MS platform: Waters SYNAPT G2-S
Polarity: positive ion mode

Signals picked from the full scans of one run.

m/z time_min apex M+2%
367.113 6.75 4.2e2 -
340.185 6.77 2.1e3 -
326.170 6.77 1.7e3 -
324.128 6.77 1.2e3 -
289.091 6.77 9.9e2 -
127.086 6.77 7.1e2 -
167.070 6.77 5.7e2 -
459.088 6.77 4.8e2 -
360.149 6.79 2.3e3 -
342.138 6.79 1.9e3 -
109.076 6.79 1.7e3 -
393.168 6.79 1.6e3 -
126.102 6.79 1.4e3 -
227.091 6.79 1.0e3 -
610.316 6.79 7.5e2 -
156.076 6.79 7.4e2 -
140.107 6.79 7.1e2 -
153.066 6.79 5.6e2 -
346.124 6.79 4.8e2 -
276.143 6.79 4.6e2 -
296.159 6.80 1.8e3 -
210.076 6.80 1.4e3 -
254.069 6.80 1.2e3 -
236.057 6.80 7.0e2 -
236.149 6.80 7.0e2 -
212.092 6.80 4.6e2 -
738.373 6.80 4.2e2 -
280.091 6.82 2.3e3 -
377.143 6.82 8.5e2 -
357.211 6.82 8.2e2 -
312.162 6.82 8.1e2 -
162.076 6.82 7.5e2 -
221.018 6.82 6.7e2 -
109.028 6.82 6.6e2 -
244.117 6.82 6.2e2 -
383.083 6.82 5.9e2 -
180.086 6.82 5.0e2 -
198.087 6.82 4.8e2 -
144.065 6.82 4.7e2 -
487.166 6.82 4.2e2 -
708.219 6.82 4.2e2 -
118.086 6.82 4.1e2 -
685.233 6.82 4.1e2 -
317.160 6.84 2.3e3 -
331.161 6.84 7.9e2 -
279.132 6.84 7.2e2 -
125.000 6.84 7.1e2 -
303.162 6.84 6.5e2 -
275.159 6.84 5.5e2 -
272.123 6.84 5.2e2 -
209.091 6.84 4.8e2 -
348.129 6.84 4.3e2 -
236.992 6.84 4.1e2 -
302.159 6.86 1.1e3 -
438.196 6.86 9.0e2 -
442.097 6.86 8.7e2 -
121.028 6.86 6.9e2 -
167.034 6.86 6.5e2 -
235.056 6.86 6.2e2 -
357.213 6.86 5.7e2 -
356.172 6.86 5.6e2 -
299.152 6.86 5.3e2 -
303.166 6.86 4.8e2 -
274.092 6.87 2.1e3 -
426.196 6.87 8.7e2 -
524.235 6.87 7.0e2 -
147.112 6.87 5.3e2 -
456.206 6.87 5.1e2 -
319.194 6.89 9.8e2 -
267.610 6.89 4.9e2 -
267.103 6.89 4.6e2 -
179.033 6.89 4.5e2 -
267.472 6.89 4.1e2 -
533.259 6.91 9.7e2 -
292.101 6.91 8.8e2 -
197.081 6.91 6.8e2 -
408.147 6.91 6.5e2 -
173.100 6.91 6.0e2 -
208.027 6.91 5.9e2 -
226.125 6.91 5.1e2 -
267.402 6.91 4.6e2 -
137.059 6.91 4.4e2 -
197.044 6.91 4.3e2 -
758.223 6.91 4.1e2 -
267.741 6.92 6.5e2 -
267.711 6.92 5.7e2 -
267.497 6.92 4.7e2 -
314.159 6.92 4.1e2 -
330.190 6.94 8.5e2 -
131.089 6.94 5.7e2 -
336.109 6.94 4.9e2 -
164.107 6.94 4.6e2 -
275.095 6.94 4.4e2 -
267.782 6.94 4.2e2 -
267.540 6.94 4.2e2 -
134.097 6.96 4.6e2 -
256.118 6.98 8.7e2 -
267.723 6.98 8.0e2 -
239.138 6.98 7.3e2 -
810.424 6.98 7.1e2 -
